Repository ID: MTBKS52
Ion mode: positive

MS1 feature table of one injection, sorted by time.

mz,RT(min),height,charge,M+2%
101.511,15.31,4.1e1,-,-
588.498,15.31,3.5e1,-,-
672.565,15.31,2.5e1,-,-
686.586,15.31,2.2e1,-,-
156.988,15.31,2.0e1,-,-
509.471,15.31,2.0e1,-,-
467.245,15.31,1.9e1,-,-
142.992,15.32,4.9e1,-,-
620.564,15.32,4.8e1,-,-
577.511,15.32,3.7e1,-,-
520.455,15.32,3.4e1,-,-
616.531,15.32,3.4e1,-,-
498.479,15.32,3.1e1,-,-
537.478,15.32,2.9e1,-,-
662.600,15.32,2.9e1,-,-
593.526,15.32,2.4e1,-,-
625.209,15.32,2.3e1,-,-
603.516,15.32,2.3e1,-,-
101.970,15.32,1.6e1,-,-
524.478,15.33,4.6e1,-,-
568.525,15.33,4.2e1,-,-
534.462,15.33,4.1e1,-,-
508.458,15.33,3.5e1,-,-
646.566,15.33,3.3e1,-,-
482.439,15.33,3.1e1,-,-
633.365,15.33,2.5e1,1,-
511.464,15.33,2.2e1,-,-
616.356,15.33,2.2e1,-,-
525.497,15.33,1.9e1,-,-
531.234,15.34,5.9e1,-,-
599.363,15.34,5.1e1,-,-
506.440,15.34,3.6e1,-,-
637.592,15.34,2.1e1,-,-
522.464,15.35,5.9e1,-,-
579.530,15.35,3.5e1,-,-
284.901,15.35,3.5e1,-,-
765.399,15.35,1.9e1,1,-
546.467,15.36,3.3e1,-,-
515.317,15.36,3.1e1,-,-
541.165,15.36,2.6e1,-,-
800.457,15.36,1.8e1,-,-
427.275,15.37,6.7e1,-,-
531.226,15.37,6.6e1,1,-
186.977,15.37,5.6e1,-,-
580.543,15.37,4.9e1,-,-
540.512,15.37,4.4e1,-,-
600.506,15.37,3.0e1,-,-
535.468,15.37,2.9e1,-,-
577.496,15.37,2.7e1,-,-
422.329,15.37,2.2e1,-,-
115.968,15.37,5.1e1,-,-
592.545,15.37,4.9e1,-,-
101.014,15.37,3.5e1,-,-
549.477,15.37,2.7e1,-,-
114.020,15.37,2.5e1,-,-
642.553,15.37,1.9e1,-,-
680.656,15.37,1.6e1,-,-
565.156,15.37,1.5e1,-,-
622.571,15.38,5.3e1,-,-
554.525,15.38,4.7e1,-,-
186.980,15.38,4.5e1,-,-
666.622,15.38,3.3e1,1,-
595.557,15.38,3.1e1,-,-
628.518,15.38,2.2e1,-,-
564.505,15.39,6.8e1,-,-
588.513,15.39,4.1e1,-,-
101.512,15.39,4.1e1,-,-
605.539,15.39,2.8e1,-,-
547.468,15.39,2.1e1,-,-
641.524,15.39,1.9e1,-,-
576.502,15.40,5.3e1,-,-
604.537,15.40,4.4e1,-,-
610.575,15.40,4.4e1,-,-
670.578,15.40,2.3e1,-,-
185.985,15.40,1.7e1,-,-
313.261,15.41,4.3e1,-,-
596.573,15.41,3.7e1,-,-
649.599,15.41,3.1e1,-,-
579.520,15.41,3.1e1,-,-
556.520,15.41,2.5e1,-,-
603.529,15.41,2.3e1,-,-
688.616,15.41,2.1e1,-,-
660.588,15.42,4.1e1,-,-
520.443,15.42,3.7e1,-,-
572.471,15.42,3.1e1,-,-
619.557,15.42,2.4e1,-,-
647.574,15.42,2.4e1,-,-
617.520,15.42,2.1e1,-,-
718.654,15.42,1.6e1,-,-
165.990,15.42,4.6e1,-,-
138.980,15.42,3.1e1,-,-
644.565,15.42,2.9e1,-,-
674.597,15.42,2.9e1,-,-
532.237,15.42,2.3e1,-,-
562.489,15.43,6.0e1,-,-
524.484,15.43,5.4e1,-,-
602.525,15.43,3.6e1,-,-
676.620,15.43,3.1e1,-,-
114.016,15.43,2.5e1,-,-
571.433,15.43,1.8e1,-,-
